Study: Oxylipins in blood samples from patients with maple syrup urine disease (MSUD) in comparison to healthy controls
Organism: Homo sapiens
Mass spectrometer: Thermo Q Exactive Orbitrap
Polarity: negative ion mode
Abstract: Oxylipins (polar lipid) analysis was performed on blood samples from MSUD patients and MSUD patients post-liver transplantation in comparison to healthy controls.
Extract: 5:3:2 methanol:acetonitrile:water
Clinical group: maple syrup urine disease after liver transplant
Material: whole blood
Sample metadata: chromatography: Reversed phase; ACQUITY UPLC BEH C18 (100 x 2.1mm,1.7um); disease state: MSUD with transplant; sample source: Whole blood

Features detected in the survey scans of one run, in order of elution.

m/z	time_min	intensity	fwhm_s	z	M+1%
192.882	3.08	1.3e5	134	-	-
349.036	3.08	1.2e5	3	-	-
611.121	3.08	1.2e5	2	-	-
236.129	3.08	1.0e5	3	-	-
349.046	3.08	9.9e4	2	-	-
446.003	3.08	8.0e4	3	-	-
654.271	3.08	7.4e4	4	-	-
595.144	3.08	7.3e4	1	-	-
611.323	3.08	7.2e4	2	-	-
263.127	3.08	7.2e4	1	-	-
337.130	3.09	4.2e5	3	1	17
543.134	3.09	3.9e5	2	1	31
175.075	3.09	2.2e5	3	-	-
527.156	3.09	1.8e5	2	1	40
141.070	3.09	9.6e4	2	-	-
275.093	3.09	9.2e4	2	-	-
349.016	3.09	9.0e4	3	-	-
329.013	3.09	8.5e4	2	-	-
199.076	3.09	7.1e4	2	-	-
459.182	3.10	4.9e5	2	1	31
173.060	3.10	2.7e5	3	-	-
549.151	3.10	2.7e5	2	1	35
202.063	3.10	2.3e5	3	-	-
313.049	3.10	1.9e5	3	-	-
327.135	3.10	1.7e5	2	-	-
562.106	3.10	9.5e4	2	-	-
561.107	3.10	9.3e4	2	-	-
610.360	3.10	8.5e4	2	-	-
365.062	3.10	5.4e5	3	1	17
287.046	3.10	3.3e5	3	1	20
367.159	3.10	3.2e5	4	1	24
377.018	3.10	2.8e5	3	-	-
378.015	3.10	2.3e5	3	-	-
360.049	3.10	2.2e5	3	-	-
223.134	3.10	1.8e5	4	-	-
184.052	3.10	1.3e5	3	-	-
476.183	3.10	1.3e5	8	-	-
379.012	3.10	1.0e5	3	-	-
433.049	3.10	9.2e4	3	-	-
627.320	3.10	7.5e4	2	-	-
341.101	3.10	7.4e4	2	-	-
355.033	3.10	7.0e4	3	-	-
427.033	3.11	3.1e5	3	-	-
184.079	3.11	2.0e5	4	-	-
281.139	3.11	1.4e5	4	-	-
343.130	3.11	1.3e5	3	-	-
443.156	3.11	8.2e4	3	-	-
311.223	3.11	5.6e5	2	1	21
443.229	3.11	3.7e5	13	1	30
193.035	3.11	1.7e5	130	-	-
480.279	3.11	7.9e4	2	-	-
508.268	3.12	6.0e5	6	-	-
522.261	3.12	3.5e5	2	1	28
594.260	3.12	2.7e5	2	1	31
600.278	3.12	2.6e5	2	1	35
562.272	3.12	2.5e5	2	1	23
500.279	3.12	2.3e5	2	1	27
461.222	3.12	1.6e5	4	-	-
716.379	3.12	1.4e5	2	-	-
564.227	3.12	1.3e5	2	-	-
583.313	3.12	1.1e5	3	-	-
578.282	3.12	9.1e4	2	-	-
584.253	3.12	8.5e4	2	-	-
400.183	3.12	7.1e4	2	-	-
149.044	3.12	6.8e4	93	-	-
492.237	3.14	2.1e5	4	-	-
207.102	3.15	1.1e5	5	-	-
195.102	3.15	3.2e5	3	-	-
427.216	3.15	1.2e5	4	-	-
614.275	3.15	1.0e5	6	-	-
630.307	3.15	9.7e4	5	-	-
355.249	3.15	8.4e4	3	-	-
151.112	3.15	8.0e4	6	-	-
496.275	3.15	7.6e4	5	-	-
334.660	3.15	7.6e4	3	-	-
664.310	3.16	9.3e4	5	-	-
328.660	3.16	8.4e4	4	2	60
149.132	3.16	7.1e4	2	-	-
253.106	3.17	9.9e4	3	-	-
175.959	3.17	1.7e5	143	-	-
153.091	3.17	1.4e5	9	-	-
295.132	3.18	8.5e4	3	-	-
215.165	3.18	8.1e4	7	-	-
194.923	3.18	7.4e4	34	-	-
443.156	3.19	2.8e5	3	1	28
384.149	3.19	2.0e5	3	-	-
285.207	3.19	1.5e5	4	-	-
302.661	3.19	9.2e4	3	-	-
653.224	3.19	8.1e4	2	-	-
315.182	3.19	1.9e5	3	-	-
455.229	3.19	1.7e5	3	-	-
476.244	3.19	9.5e4	3	-	-
253.145	3.20	2.3e5	10	-	-
129.091	3.20	1.6e5	4	-	-
273.117	3.20	1.5e5	9	-	-
542.255	3.20	2.1e5	5	-	-
471.243	3.20	2.1e5	3	1	32
295.109	3.20	1.9e5	3	-	-
160.975	3.20	1.9e5	9	-	-
399.221	3.20	1.5e5	3	-	-
